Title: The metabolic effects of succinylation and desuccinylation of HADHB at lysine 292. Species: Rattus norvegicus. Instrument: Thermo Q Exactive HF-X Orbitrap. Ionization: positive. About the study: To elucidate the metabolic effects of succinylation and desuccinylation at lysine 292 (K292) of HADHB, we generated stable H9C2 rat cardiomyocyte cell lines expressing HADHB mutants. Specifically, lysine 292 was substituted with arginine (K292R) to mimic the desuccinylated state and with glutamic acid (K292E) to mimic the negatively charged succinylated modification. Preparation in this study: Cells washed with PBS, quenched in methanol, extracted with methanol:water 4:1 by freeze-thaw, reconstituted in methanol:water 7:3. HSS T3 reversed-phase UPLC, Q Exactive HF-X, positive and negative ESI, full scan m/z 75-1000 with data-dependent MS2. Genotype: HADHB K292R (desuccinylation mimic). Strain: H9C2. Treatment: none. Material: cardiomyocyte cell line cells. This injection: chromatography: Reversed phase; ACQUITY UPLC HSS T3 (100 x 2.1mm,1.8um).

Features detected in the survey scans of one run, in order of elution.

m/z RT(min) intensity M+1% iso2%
158.1652 0.59 1.3e6 - -
89.5452 0.59 1.2e6 - -
138.1072 0.59 9.1e5 - -
85.0765 0.61 7.9e6 - -
101.0715 0.61 2.7e6 - -
306.1372 0.61 1.9e6 - -
278.9537 0.62 6.7e6 - -
135.0026 0.62 5.9e6 - -
140.0681 0.62 5.4e6 - -
442.9599 0.62 3.4e6 - -
206.0277 0.62 2.3e6 - -
330.0091 0.62 1.8e6 - -
183.0619 0.63 5.8e6 - -
493.0099 0.63 5.8e6 - -
104.9831 0.63 5.1e6 - -
348.9907 0.63 4.5e6 - -
739.0273 0.63 4.5e6 - -
575.0134 0.63 4.4e6 - -
299.0089 0.63 4.1e6 - -
411.0105 0.63 3.9e6 - -
237.1461 0.63 2.3e6 - -
654.9679 0.63 2.0e6 - -
102.0223 0.63 1.1e6 - -
313.2350 0.65 3.0e6 - -
357.2605 0.65 2.3e6 - -
821.0299 0.65 2.1e6 - -
541.1235 0.65 2.1e6 - -
228.9840 0.65 1.5e6 - -
200.0404 0.65 1.2e6 - -
597.5134 0.66 8.9e6 - -
254.9828 0.66 8.4e6 - -
646.0019 0.66 7.6e6 - -
810.0070 0.66 7.6e6 - -
687.0042 0.66 7.5e6 - -
769.0039 0.66 7.4e6 - -
884.5239 0.66 7.2e6 - -
168.1468 0.66 7.1e6 - -
156.0767 0.66 6.9e6 - -
125.0210 0.66 6.4e6 - -
75.4443 0.66 4.9e6 - -
87.7484 0.66 4.7e6 - -
108.2485 0.66 4.1e6 - -
355.0823 0.66 3.5e6 - -
108.2528 0.66 3.3e6 - -
418.9892 0.66 3.1e6 - -
75.4470 0.66 3.0e6 - -
87.7516 0.66 2.8e6 - -
111.0531 0.66 2.7e6 - -
93.6668 0.66 2.6e6 - -
185.0420 0.66 2.3e6 - -
84.5586 0.66 2.3e6 - -
309.2041 0.66 2.2e6 - -
325.1606 0.66 2.2e6 - -
165.0133 0.66 2.1e6 - -
217.0811 0.66 1.8e6 - -
273.0794 0.66 1.7e6 - -
239.1610 0.67 9.5e6 - -
130.0862 0.67 6.3e6 - -
191.0761 0.67 6.3e6 - -
467.1039 0.67 4.7e6 47 -
169.0950 0.67 4.1e6 - -
239.0896 0.67 3.7e6 - -
336.9853 0.67 3.4e6 - -
519.0913 0.67 3.2e6 - -
197.0779 0.67 3.1e6 - -
133.0971 0.67 3.1e6 - -
136.0732 0.67 3.1e6 - -
181.0833 0.67 1.9e6 - -
178.0587 0.67 1.9e6 - -
352.9839 0.67 1.7e6 - -
90.9771 0.67 1.4e6 - -
195.0995 0.68 4.4e6 - -
138.0526 0.68 2.0e6 - -
191.1045 0.68 2.0e6 - -
490.9605 0.70 7.3e6 - -
124.9377 0.70 4.9e6 - -
155.0680 0.70 2.0e6 - -
362.8486 0.71 9.6e6 - -
402.8038 0.71 9.4e6 - -
560.7818 0.71 5.5e6 - -
322.8615 0.71 5.5e6 - -
284.9061 0.71 5.2e6 - -
178.0085 0.71 4.8e6 - -
182.9019 0.71 1.5e6 - -
238.8634 0.72 6.1e6 - -
356.7740 0.72 5.7e6 - -
202.9033 0.72 4.9e6 - -
354.7774 0.72 4.8e6 - -
534.7480 0.72 4.5e6 - -
216.8808 0.72 2.3e6 - -
402.7553 0.72 2.2e6 - -
294.8417 0.73 9.1e6 - -
224.9028 0.73 8.8e6 - -
296.8217 0.73 7.5e6 - -
748.5152 0.73 6.6e6 - -
472.6939 0.73 5.9e6 - -
334.7479 0.73 5.9e6 - -
576.6312 0.73 5.8e6 - -
444.6721 0.73 5.7e6 - -
179.9332 0.73 5.5e6 - -
518.6727 0.73 5.5e6 - -
704.5349 0.73 5.1e6 - -
764.4896 0.73 4.4e6 - -
650.5660 0.73 4.0e6 - -
414.7345 0.73 3.9e6 - -
181.9296 0.73 3.9e6 - -
202.8567 0.73 3.2e6 - -
924.3955 0.73 2.9e6 - -
342.8199 0.73 2.4e6 - -
310.0411 0.73 2.4e6 - -
287.9930 0.73 2.2e6 - -
100.9174 0.73 2.2e6 - -
922.3924 0.73 2.2e6 - -
401.9133 0.73 2.2e6 - -
880.3975 0.73 2.0e6 - -
266.0108 0.73 2.0e6 - -
448.7156 0.73 1.9e6 - -
343.9542 0.73 1.9e6 - -
228.0363 0.74 1.0e7 - -
296.8387 0.74 9.6e6 - -
506.6248 0.74 9.6e6 - -
608.5641 0.74 9.5e6 - -
690.5514 0.74 9.5e6 - -
154.8802 0.74 9.4e6 - -
452.7421 0.74 9.4e6 - -
386.7143 0.74 8.8e6 - -
504.6291 0.74 8.6e6 - -
564.5830 0.74 8.4e6 - -
354.8002 0.74 8.3e6 - -
392.7061 0.74 8.0e6 - -
604.5696 0.74 8.0e6 - -
508.6244 0.74 7.9e6 - -
450.6661 0.74 7.6e6 - -
412.7596 0.74 7.5e6 - -
352.8010 0.74 7.3e6 - -
664.5254 0.74 6.9e6 - -
510.7013 0.74 6.9e6 - -
216.8335 0.74 6.6e6 - -
285.9965 0.74 6.5e6 - -
622.5422 0.74 6.5e6 - -
562.5856 0.74 6.2e6 - -
566.5818 0.74 6.1e6 - -
530.6515 0.74 6.1e6 - -
156.8773 0.74 6.1e6 - -
648.5697 0.74 6.0e6 - -
436.6877 0.74 5.8e6 - -
528.6693 0.74 5.7e6 - -
494.6487 0.74 5.6e6 - -
782.4391 0.74 5.5e6 - -
410.7577 0.74 5.0e6 - -
586.6304 0.74 4.9e6 - -
552.6066 0.74 4.7e6 - -
532.6498 0.74 4.6e6 - -
114.8935 0.74 4.6e6 - -
624.5356 0.74 4.6e6 - -
276.7883 0.74 4.5e6 - -
298.8189 0.74 4.3e6 - -
682.5010 0.74 4.3e6 - -
356.7973 0.74 4.2e6 - -
468.7170 0.74 4.2e6 - -
414.7553 0.74 4.2e6 - -
510.6196 0.74 4.2e6 - -
680.5033 0.74 4.1e6 - -
686.5679 0.74 4.1e6 - -
662.5337 0.74 3.9e6 - -
620.5415 0.74 3.9e6 - -
474.6920 0.74 3.7e6 - -
298.8357 0.74 3.6e6 - -
378.7297 0.74 3.5e6 - -
502.6329 0.74 3.4e6 - -
288.7683 0.74 3.3e6 - -
592.6062 0.74 3.2e6 - -
868.4206 0.74 2.9e6 - -
452.6605 0.74 2.9e6 - -
286.7718 0.74 2.8e6 - -
403.8177 0.74 2.7e6 - -
320.7699 0.74 2.7e6 - -
416.7329 0.74 2.6e6 - -
626.5348 0.74 2.6e6 - -
401.8216 0.74 2.3e6 - -
519.7330 0.74 2.2e6 - -
346.7271 0.74 2.2e6 - -
404.6859 0.74 2.1e6 - -
507.7954 0.74 2.0e6 - -
168.9640 0.74 1.9e6 - -
240.8775 0.74 1.9e6 - -
284.8593 0.74 1.7e6 - -
580.5595 0.74 1.6e6 - -
341.0286 0.76 7.1e6 - -
274.8385 0.76 6.3e6 - -
398.9875 0.76 5.2e6 - -
588.6148 0.76 5.2e6 - -
299.0434 0.76 5.2e6 - -
285.9030 0.76 4.9e6 - -
329.9230 0.76 4.9e6 - -
221.9879 0.76 4.7e6 - -
400.9840 0.76 4.5e6 - -
219.0266 0.76 4.4e6 - -
544.6162 0.76 4.2e6 - -
280.0921 0.76 4.0e6 - -
345.8590 0.76 3.9e6 - -
150.0141 0.76 3.8e6 - -
458.9434 0.76 3.6e6 - -
574.8579 0.76 3.5e6 - -
447.8388 0.76 3.0e6 - -
722.4870 0.76 3.0e6 - -
302.1148 0.76 2.9e6 - -
343.8618 0.76 2.8e6 - -
339.9022 0.76 2.8e6 - -
516.9018 0.76 2.7e6 - -
281.9436 0.76 2.6e6 - -
505.7990 0.76 2.4e6 - -
560.5921 0.76 2.2e6 - -
461.7754 0.76 2.0e6 - -
463.7727 0.76 1.7e6 - -
434.7390 0.77 8.2e6 - -
486.6562 0.77 8.2e6 - -
374.7787 0.77 8.0e6 - -
264.0146 0.77 7.4e6 - -
780.4452 0.77 5.8e6 - -
666.5252 0.77 5.5e6 - -
432.7426 0.77 5.5e6 - -
798.4111 0.77 5.3e6 - -
378.7774 0.77 5.0e6 - -
276.8354 0.77 4.9e6 - -
610.5588 0.77 4.8e6 - -
320.8184 0.77 4.3e6 - -
279.9468 0.77 4.0e6 - -
337.9058 0.77 3.7e6 - -
273.9622 0.77 3.6e6 - -
456.9440 0.77 3.5e6 - -
492.6937 0.77 3.5e6 - -
287.8998 0.77 3.4e6 - -
387.8823 0.77 3.3e6 - -
332.7971 0.77 3.3e6 - -
331.9193 0.77 3.1e6 - -
392.7526 0.77 3.0e6 - -
377.0051 0.77 3.0e6 - -
445.8418 0.77 2.8e6 - -
142.0474 0.77 2.8e6 - -
389.8787 0.77 2.6e6 - -
390.7552 0.77 2.5e6 - -
455.8190 0.77 2.3e6 - -
452.7096 0.77 2.2e6 - -
403.9092 0.77 2.1e6 - -
726.4849 0.77 2.0e6 - -
449.8333 0.77 2.0e6 - -
550.6525 0.77 2.0e6 - -
494.6903 0.77 1.8e6 - -
541.1167 0.77 1.6e6 - -
271.9654 0.78 9.9e6 - -
214.0060 0.78 8.4e6 - -
175.1186 0.78 7.5e6 - -
219.0414 0.78 7.3e6 - -
170.0422 0.78 6.2e6 - -
136.0753 0.78 4.4e6 - -
249.9832 0.78 4.1e6 - -
635.1420 0.78 3.8e6 - -
334.7938 0.78 2.9e6 - -
275.9524 0.78 2.9e6 - -
152.0318 0.78 2.8e6 - -
613.1583 0.78 2.3e6 - -
565.7570 0.78 1.7e6 - -
229.9411 0.78 1.7e6 - -
83.0221 0.78 1.6e6 - -
391.8741 0.78 1.3e6 - -
176.0406 0.79 8.3e6 - -
241.0235 0.79 8.2e6 - -
431.9945 0.79 7.8e6 20 39
132.9871 0.79 6.9e6 - -
226.0456 0.79 6.6e6 - -
231.9716 0.79 5.3e6 - -
162.0758 0.79 5.2e6 - -
245.0158 0.79 4.8e6 - -
320.9644 0.79 4.3e6 - -
156.0630 0.79 3.4e6 - -
254.9992 0.79 2.9e6 - -
289.9308 0.79 2.5e6 - -
207.9724 0.79 1.4e6 - -
138.9003 0.79 1.4e6 - -
96.9263 0.79 1.4e6 - -
197.0406 0.81 9.8e6 - -
93.1408 0.81 6.4e6 - -
170.0612 0.81 4.2e6 - -
140.0679 0.81 3.2e6 - -
80.9541 0.81 1.9e6 - -
166.9344 0.81 1.3e6 - -
476.7888 0.82 6.4e6 - -
183.1100 0.82 6.0e6 - -
173.0786 0.82 4.2e6 - -
178.9247 0.82 4.2e6 - -
328.9365 0.82 4.0e6 - -
159.0275 0.82 3.9e6 - -
79.9904 0.82 3.6e6 - -
594.7006 0.82 3.4e6 - -
214.0242 0.82 3.0e6 - -
436.8017 0.82 2.6e6 - -
364.8654 0.82 2.6e6 - -
654.6530 0.82 2.4e6 - -
125.0397 0.82 2.1e6 - -
246.9332 0.83 9.5e6 - -
420.8312 0.83 9.4e6 - -
260.9287 0.83 8.4e6 - -
478.7886 0.83 8.4e6 - -
326.9574 0.83 8.2e6 - -
384.9165 0.83 6.5e6 - -
134.0187 0.83 6.2e6 - -
202.9694 0.83 6.1e6 - -
302.8290 0.83 6.0e6 - -
442.8754 0.83 6.0e6 - -
224.9517 0.83 4.9e6 - -
120.0035 0.83 4.8e6 - -
480.7810 0.83 4.6e6 - -
299.0092 0.83 4.1e6 - -
386.9153 0.83 4.0e6 - -
262.9243 0.83 3.9e6 - -
217.1045 0.83 3.8e6 - -
502.8280 0.83 3.8e6 - -
560.7874 0.83 3.6e6 - -
245.9572 0.83 3.6e6 - -
500.8348 0.83 3.4e6 - -
422.8237 0.83 3.3e6 - -
408.9582 0.83 3.3e6 - -
326.8742 0.83 3.0e6 - -
376.8456 0.83 2.8e6 - -
306.8890 0.83 2.8e6 - -
618.7472 0.83 2.7e6 - -
434.8032 0.83 2.2e6 - -
620.7418 0.83 1.9e6 - -
240.8776 0.83 1.9e6 - -
378.8443 0.83 1.8e6 - -
364.8273 0.83 1.8e6 - -
676.7003 0.83 1.7e6 - -
592.7077 0.83 1.6e6 - -
288.0585 0.83 1.4e6 - -
610.6721 0.83 1.3e6 - -
274.9636 0.84 5.0e6 - -
192.9616 0.84 4.2e6 - -
308.8783 0.84 3.1e6 - -
250.9196 0.84 2.9e6 - -
150.9769 0.84 2.5e6 - -
328.9545 0.84 2.1e6 - -
242.1003 0.84 1.8e6 - -
484.7499 0.84 1.5e6 - -
183.9751 0.86 9.1e6 - -
123.9718 0.86 8.5e6 - -
89.1079 0.86 6.7e6 - -
217.0065 0.86 3.8e6 - -
576.6805 0.86 3.3e6 - -
310.8751 0.86 3.1e6 - -
252.9172 0.86 2.3e6 - -
332.9237 0.86 2.3e6 - -
458.7661 0.86 1.8e6 - -
496.7401 0.86 1.7e6 - -
306.8716 0.86 1.6e6 - -
378.8235 0.86 1.5e6 - -
176.0299 0.86 1.4e6 - -
438.7803 0.87 2.0e6 - -
578.6795 0.87 1.8e6 - -
868.4205 0.87 1.8e6 - -
436.7790 0.87 1.6e6 - -
492.6953 0.87 1.6e6 - -
710.6164 0.87 1.5e6 - -
806.4774 0.87 1.4e6 - -
202.8567 0.87 1.4e6 - -
144.9524 0.87 1.3e6 - -
716.5815 0.88 2.2e6 - -
650.5636 0.88 2.2e6 - -
317.1157 0.88 1.9e6 - -
185.0418 0.88 1.5e6 - -
552.6484 0.88 1.4e6 - -
205.9562 0.88 1.2e6 - -
156.9638 0.88 1.1e6 - -
572.6393 0.89 7.9e6 - -
460.7153 0.89 3.4e6 - -
750.5129 0.89 2.4e6 - -
746.5232 0.89 2.3e6 - -
494.6485 0.89 2.2e6 - -
544.6180 0.89 2.2e6 - -
864.4234 0.89 2.0e6 - -
708.5264 0.89 1.7e6 - -
764.4895 0.89 1.7e6 - -
766.4788 0.89 1.5e6 - -
391.9230 0.89 1.4e6 - -
401.9124 0.89 1.3e6 - -
636.5870 0.89 1.3e6 - -
504.6291 0.91 3.7e6 - -
666.5259 0.91 3.6e6 - -
564.5862 0.91 3.3e6 - -
604.5703 0.91 3.2e6 - -
782.4409 0.91 2.9e6 - -
552.6066 0.91 2.8e6 - -
518.7232 0.91 2.5e6 - -
562.5851 0.91 2.4e6 - -
392.7062 0.91 2.4e6 - -
541.1232 0.91 2.2e6 - -
378.7295 0.91 2.1e6 - -
844.4373 0.91 1.8e6 - -
534.6486 0.91 1.5e6 - -
778.4515 0.91 1.4e6 - -
